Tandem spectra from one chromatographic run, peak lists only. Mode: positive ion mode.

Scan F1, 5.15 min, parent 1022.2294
819.588;0.10
818.585;0.35
817.581;0.64
393.288;0.05
392.285;0.25
391.282;1.00
374.275;0.12
373.272;0.43
355.260;0.11

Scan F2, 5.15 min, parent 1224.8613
819.588;0.14
818.584;0.54
817.581;1.00
392.286;0.08
391.282;0.33
373.271;0.13

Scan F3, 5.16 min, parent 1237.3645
841.570;0.05
840.562;0.24
839.571;0.41
819.601;0.10
818.582;0.42
817.578;1.00
432.278;0.04
431.275;0.20
427.323;0.10
426.318;0.46
424.298;0.05
392.288;0.08
391.284;0.41
374.275;0.05
373.271;0.18

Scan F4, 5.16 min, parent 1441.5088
841.567;0.09
840.566;0.23
839.562;0.37
835.604;0.08
834.604;0.13
820.601;0.04
819.587;0.19
818.584;0.51
817.584;1.00
817.477;0.04
427.324;0.10
426.319;0.32
391.279;0.11
373.269;0.06

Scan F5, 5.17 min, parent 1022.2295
819.588;0.11
818.585;0.39
817.581;0.69
393.290;0.04
392.285;0.27
391.282;1.00
374.274;0.12
373.271;0.47
355.261;0.09

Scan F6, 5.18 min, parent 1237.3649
842.570;0.05
841.582;0.10
840.564;0.23
839.565;0.70
834.606;0.08
820.585;0.06
819.584;0.14
818.578;0.50
817.581;1.00
432.277;0.09
431.271;0.24
427.321;0.21
426.320;0.55
424.306;0.07
392.287;0.23
391.283;0.50
374.270;0.07
373.271;0.28
355.265;0.07

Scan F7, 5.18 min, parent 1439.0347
841.584;0.06
840.563;0.28
839.563;0.41
839.487;0.04
835.612;0.08
834.600;0.15
820.581;0.04
819.587;0.23
818.584;0.59
817.580;1.00
428.324;0.05
427.320;0.12
426.322;0.40
392.279;0.05
391.281;0.12

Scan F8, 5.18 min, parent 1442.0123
841.564;0.10
840.571;0.29
839.558;0.48
835.616;0.08
835.589;0.08
834.600;0.08
819.591;0.13
818.580;0.58
817.578;1.00
817.475;0.05
816.576;0.04
427.320;0.12
426.319;0.35
392.279;0.05
391.280;0.18
373.272;0.08

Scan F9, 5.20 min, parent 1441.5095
1351.706;0.06
1169.562;0.08
1139.270;0.10
1006.614;0.08
931.506;0.06
841.567;0.11
840.572;0.24
839.572;0.37
838.578;0.06
834.612;0.08
819.607;0.10
819.569;0.07
818.588;0.50
817.583;1.00
799.555;0.06
759.532;0.06
431.280;0.11
427.323;0.13
426.322;0.39
426.279;0.05
392.300;0.07
391.292;0.12
295.244;0.06
219.101;0.08
209.081;0.06

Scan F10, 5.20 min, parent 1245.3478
973.831;0.05
923.411;0.05
841.566;0.06
840.563;0.21
839.562;0.42
839.414;0.05
838.552;0.08
838.434;0.05
837.542;0.11
836.542;0.05
835.580;0.04
818.597;0.10
817.573;0.22
645.774;0.05
605.300;0.05
432.321;0.06
431.274;0.14
429.250;0.07
428.325;0.07
427.318;0.28
427.277;0.06
426.320;1.00
408.161;0.08
391.281;0.21
373.272;0.13
355.256;0.08
173.118;0.04
147.114;0.07

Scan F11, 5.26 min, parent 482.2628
335.239;0.16
317.227;0.07
290.196;0.07
289.190;0.51
249.164;0.06
245.164;0.19
225.124;0.09
203.118;0.14
197.128;0.07
188.139;0.35
177.163;0.06
177.108;0.09
176.106;1.00
171.114;0.06
169.134;0.20
160.076;0.15
158.096;0.36
155.087;0.06
152.107;0.07
143.073;0.07
137.049;0.06
133.097;0.06
129.072;0.06
120.083;0.14
119.081;0.08
105.077;0.06
95.087;0.06
86.098;0.07

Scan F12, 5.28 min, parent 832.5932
474.396;0.12
463.225;0.09
445.292;0.09
430.260;0.12
429.258;1.00
427.202;0.08
425.296;0.08
424.299;0.20
409.281;0.09
408.278;0.12
407.276;0.62
392.283;0.09
391.285;0.41
390.269;0.19
389.265;0.67
381.258;0.09
374.281;0.20
373.274;0.40
371.254;0.65
356.254;0.10
355.260;0.48
354.244;0.18
353.250;0.29
343.263;0.15
309.241;0.08
299.152;0.09
263.142;0.12
120.077;0.09

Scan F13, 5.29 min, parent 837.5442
470.286;0.04
434.223;0.05
432.276;0.14
431.273;0.63
430.266;0.23
429.258;1.00
392.284;0.07
391.279;0.05
373.268;0.07
372.270;0.05
355.261;0.06
318.140;0.04
159.092;0.04

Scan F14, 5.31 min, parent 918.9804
597.825;0.30
597.261;0.29
560.362;0.39
543.346;0.30
514.274;0.49
511.320;0.58
509.280;0.35
499.317;0.34
496.268;0.34
493.245;0.31
474.164;0.30
464.278;0.30
459.257;0.53
430.213;0.29
415.239;0.28
414.158;0.41
413.266;0.38
394.125;0.29
388.210;0.37
375.278;0.32
371.260;0.30
299.171;1.00
275.122;0.29
246.127;0.28
242.144;0.30
220.084;0.31
187.108;0.28
183.147;0.28

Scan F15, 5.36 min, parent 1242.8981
839.564;0.12
836.612;0.06
835.613;0.21
834.608;0.43
819.588;0.13
818.584;0.50
817.581;0.91
431.274;0.05
428.327;0.05
427.323;0.28
426.319;1.00
424.304;0.08
391.283;0.05
374.274;0.06
373.272;0.19
355.262;0.06

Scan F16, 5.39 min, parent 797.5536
391.287;0.04
389.264;0.12
374.275;0.13
373.269;0.53
356.264;0.27
355.261;1.00

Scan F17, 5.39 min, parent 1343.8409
841.574;0.19
840.564;0.48
839.563;1.00
529.316;0.05
431.280;0.12

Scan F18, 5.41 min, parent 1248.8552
841.570;0.13
840.567;0.52
839.564;1.00
837.617;0.04
836.617;0.13
835.618;0.13
834.611;0.05
820.611;0.04
819.589;0.23
818.588;0.29
817.580;0.13
432.275;0.17
431.276;0.55
428.328;0.08
427.322;0.27
426.320;0.38
374.277;0.07
373.268;0.13
355.259;0.04

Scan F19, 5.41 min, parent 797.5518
389.267;0.11
374.278;0.12
373.272;0.50
371.253;0.04
356.263;0.23
355.261;1.00
353.245;0.05
213.163;0.04

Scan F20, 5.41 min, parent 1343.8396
933.547;0.04
842.536;0.05
841.574;0.15
840.564;0.53
839.563;1.00
837.535;0.05
524.277;0.05
522.267;0.04
431.277;0.04
373.269;0.05

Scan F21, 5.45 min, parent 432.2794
432.279;1.00
343.150;0.19
304.057;0.17
289.218;0.19
254.197;0.27
228.189;0.16
224.094;0.19
215.177;0.18
211.146;0.22
205.196;0.24
186.131;0.15
182.119;0.15
179.170;0.19
175.109;0.25
174.098;0.29
173.136;0.33
152.116;0.15
149.093;0.15
145.101;0.23
142.065;0.14
137.049;0.24
133.106;0.26
126.022;0.18
123.120;0.15
123.048;0.15
117.058;0.15
107.084;0.17
85.029;0.25

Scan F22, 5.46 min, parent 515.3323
515.329;1.00
513.333;0.11
464.281;0.29
455.202;0.07
431.269;0.06
431.233;0.07
395.220;0.06
393.121;0.21
387.139;0.07
339.253;0.07
328.135;0.06
300.165;0.07
276.195;0.07
275.201;0.09
210.150;0.09
204.181;0.06
195.106;0.18
184.068;0.11
179.065;0.10
174.061;0.07
166.062;0.06
161.133;0.08
159.115;0.10
142.939;0.09
133.103;0.07
127.117;0.07
124.062;0.06
104.105;0.12

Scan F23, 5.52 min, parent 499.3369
499.338;1.00
497.327;0.10
497.290;0.06
496.364;0.05
428.326;0.05
413.272;0.05
383.239;0.05
343.267;0.07
313.207;0.08
255.173;0.05
241.154;0.05
237.169;0.05
237.147;0.05
226.111;0.05
214.173;0.05
213.161;0.05
211.152;0.05
209.112;0.05
209.059;0.05
208.132;0.05
203.173;0.05
189.158;0.06
179.148;0.05
162.055;0.08
135.119;0.06
123.075;0.05
121.101;0.06
97.013;0.05

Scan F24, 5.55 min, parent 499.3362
499.337;1.00
497.322;0.07
497.277;0.06
413.155;0.04
399.318;0.04
383.840;0.04
354.165;0.04
339.268;0.04
333.235;0.08
309.259;0.04
293.237;0.04
267.132;0.04
265.180;0.04
252.132;0.04
243.196;0.04
229.170;0.04
227.180;0.04
221.127;0.04
205.176;0.04
196.132;0.05
189.161;0.05
176.149;0.04
162.057;0.08
161.131;0.09
151.074;0.04
147.114;0.06
133.101;0.08
84.076;0.04

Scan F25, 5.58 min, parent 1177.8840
375.284;0.16
358.282;0.18
357.276;1.00

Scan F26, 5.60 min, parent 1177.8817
785.581;0.05
613.303;0.04
376.293;0.08
375.288;0.17
359.283;0.04
358.281;0.22
357.276;1.00

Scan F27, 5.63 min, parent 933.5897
619.340;0.14
618.331;0.35
617.328;1.00
616.312;0.08
615.314;0.19
614.302;0.11
613.297;0.14
325.152;0.08
315.164;0.04
313.152;0.16

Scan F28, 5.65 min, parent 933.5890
619.338;0.22
618.330;0.32
617.329;1.00
616.318;0.21
615.315;0.53
614.307;0.07
613.299;0.05
325.152;0.11
315.162;0.07
313.150;0.22

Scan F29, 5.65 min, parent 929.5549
890.824;0.04
619.331;0.07
618.323;0.12
617.331;0.90
616.322;0.35
615.314;1.00
614.305;0.10
613.301;0.27
524.180;0.05
326.152;0.04
325.152;0.19
315.166;0.09
314.151;0.04
313.150;0.32
129.101;0.05

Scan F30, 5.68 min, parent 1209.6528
620.339;0.05
619.339;0.16
618.336;0.32
617.329;0.85
616.320;0.58
615.315;1.00
614.300;0.04
613.306;0.07
313.158;0.04

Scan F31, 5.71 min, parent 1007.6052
621.320;0.06
620.311;0.14
619.340;0.25
619.252;0.05
618.341;0.41
617.325;1.00
616.313;0.35
615.314;0.85
613.305;0.07
613.211;0.05
512.260;0.04
510.243;0.05
427.322;0.04
416.263;0.05
360.198;0.06
325.144;0.05
315.165;0.07
314.156;0.06
313.149;0.16
302.122;0.05
261.149;0.04
208.057;0.15
201.114;0.04
187.145;0.04
185.130;0.06
136.076;0.13
120.080;0.11
86.100;0.11

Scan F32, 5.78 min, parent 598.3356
356.260;0.05
355.266;0.06
303.165;0.12
209.063;0.11
208.060;0.76
191.054;0.07
190.050;0.61
181.106;0.16
180.100;0.73
163.059;0.12
162.055;1.00
133.098;0.05

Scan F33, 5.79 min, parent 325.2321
256.154;0.05
242.204;0.05
193.126;0.06
193.093;0.08
191.101;0.11
189.172;0.06
180.889;0.05
179.107;0.05
177.089;0.06
170.100;0.05
152.082;0.14
151.076;1.00
149.129;0.10
145.101;0.05
135.123;0.06
131.088;0.05
123.077;0.09
121.102;0.08
110.075;0.06
98.983;0.08
95.077;0.06
93.075;0.06

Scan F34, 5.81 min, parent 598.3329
355.269;0.05
337.244;0.05
303.172;0.05
209.062;0.12
208.060;0.99
191.054;0.11
190.050;0.82
181.102;0.05
180.104;0.34
163.152;0.05
163.056;0.10
162.055;1.00

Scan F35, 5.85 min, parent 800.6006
414.266;0.14
413.265;0.87
393.289;0.05
392.285;0.28
391.282;1.00
375.287;0.08
374.275;0.16
373.273;0.60
357.276;0.12
356.263;0.06
355.260;0.21
309.254;0.08

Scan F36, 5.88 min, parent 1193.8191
805.550;0.08
804.547;0.37
803.542;0.63
431.277;0.04
414.267;0.28
413.264;1.00

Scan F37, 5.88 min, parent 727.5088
414.269;0.05
413.260;0.06
373.271;0.08
341.138;0.05
340.257;0.05
339.247;0.15
338.237;0.24
338.201;0.05
337.234;1.00
337.199;0.29
336.221;0.06
335.217;0.18
335.180;0.06

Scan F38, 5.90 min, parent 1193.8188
805.553;0.09
804.547;0.34
803.545;0.55
414.268;0.24
413.264;1.00

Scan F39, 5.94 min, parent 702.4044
588.348;0.07
474.262;0.19
454.275;0.06
446.266;0.14
437.202;0.06
369.218;0.06
362.258;0.08
361.173;0.07
355.253;0.08
334.183;0.27
333.181;1.00
315.173;0.07
315.107;0.07
288.180;0.10
287.172;0.16
273.145;0.07
271.144;0.09
252.142;0.07
243.213;0.09
207.116;0.07
184.068;0.12
178.166;0.07
175.120;0.06
158.097;0.06
125.002;0.07
116.068;0.08
110.069;0.11
109.072;0.06

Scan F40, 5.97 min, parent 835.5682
446.293;0.06
445.293;0.19
414.265;0.24
413.265;1.00
411.251;0.24

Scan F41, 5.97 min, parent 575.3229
572.343;0.05
488.292;0.05
413.271;0.06
412.261;0.11
370.202;0.06
348.178;0.08
347.175;0.13
321.153;0.06
319.185;0.41
300.176;0.13
299.174;0.47
276.057;0.06
272.182;0.37
271.178;1.00
229.152;0.22
227.049;0.06
206.099;0.11
188.096;0.08
173.132;0.05
172.111;0.09
144.098;0.05
133.104;0.06
124.115;0.06
122.061;0.08
121.106;0.05
121.084;0.09
116.067;0.09
115.021;0.05

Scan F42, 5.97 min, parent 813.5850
427.278;0.07
426.269;0.24
423.246;0.07
393.273;0.09
392.284;0.16
391.283;0.42
387.289;0.21
374.277;0.18
373.270;0.79
372.261;0.16
371.255;0.35
369.276;0.10
357.276;0.12
356.263;0.24
355.263;1.00
338.251;0.07
337.247;0.15
325.249;0.11
309.254;0.22
286.245;0.07
285.241;0.24
259.166;0.08
255.163;0.07
229.115;0.07
216.056;0.07
184.075;0.08
159.120;0.07
109.102;0.07

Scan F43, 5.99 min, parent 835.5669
490.286;0.08
447.281;0.05
446.294;0.09
445.295;0.23
431.280;0.05
414.265;0.32
413.264;1.00
412.254;0.11
411.248;0.51
392.283;0.05
391.279;0.04

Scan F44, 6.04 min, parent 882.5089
862.551;0.04
491.310;0.06
490.285;0.41
490.197;0.07
486.294;0.05
470.315;0.06
469.311;0.20
468.307;1.00
467.308;0.10
458.251;0.06
450.299;0.08
445.283;0.07
439.197;0.06
438.188;0.06
437.190;0.42
435.246;0.05
431.249;0.06
420.292;0.05
415.209;0.10
291.198;0.05
282.155;0.05
201.126;0.05
184.071;0.27
159.115;0.04
147.074;0.06
135.070;0.05
115.083;0.05
104.108;0.37

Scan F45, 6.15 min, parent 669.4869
669.488;1.00
667.470;0.04
453.242;0.04
449.257;0.04
429.283;0.04
421.224;0.04
399.238;0.04
361.292;0.03
357.286;0.08
356.254;0.04
351.084;0.05
337.230;0.05
289.207;0.04
289.147;0.03
281.133;0.04
278.286;0.04
260.127;0.03
257.229;0.04
226.900;0.04
209.075;0.05
192.053;0.03
185.084;0.04
183.117;0.04
178.063;0.04
173.116;0.03
169.096;0.03
145.099;0.04
143.099;0.04

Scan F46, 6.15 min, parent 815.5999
743.288;0.07
424.206;0.08
405.299;0.14
390.262;0.07
388.291;0.21
387.285;0.48
383.178;0.08
370.285;0.37
369.276;1.00
368.268;0.08
361.224;0.08
358.272;0.09
357.276;0.77
339.250;0.13
337.253;0.09
337.231;0.07
321.254;0.08
275.206;0.08
274.059;0.07
260.120;0.07
248.038;0.07
229.154;0.07
215.178;0.08
184.071;0.18
175.109;0.07
143.089;0.07
140.072;0.06
85.080;0.07

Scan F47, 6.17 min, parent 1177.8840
787.598;0.14
786.596;0.55
785.592;1.00
768.585;0.05
767.582;0.10
393.298;0.06
376.291;0.10
375.288;0.36
358.280;0.20
357.277;0.75

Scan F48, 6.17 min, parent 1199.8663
809.581;0.14
808.578;0.56
807.574;1.00
434.294;0.04
433.291;0.17
416.284;0.26
415.280;0.97

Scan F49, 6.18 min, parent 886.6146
496.329;0.04
495.325;0.25
494.322;1.00
184.073;0.10
104.108;0.05

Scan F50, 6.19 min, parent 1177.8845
787.600;0.15
786.595;0.58
785.592;1.00
768.583;0.05
767.582;0.10
393.297;0.06
376.291;0.10
375.288;0.37
358.280;0.19
357.277;0.74

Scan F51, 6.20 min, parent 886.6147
496.329;0.04
495.324;0.25
494.321;1.00
184.072;0.12
104.108;0.06

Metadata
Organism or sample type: Mus musculus
Instrument: maXis 4G
Extract: methanol-water (7:3)
Treatment: glycocholic acid gavage
Material: caecum
Dataset: Bile acids gavage experiment
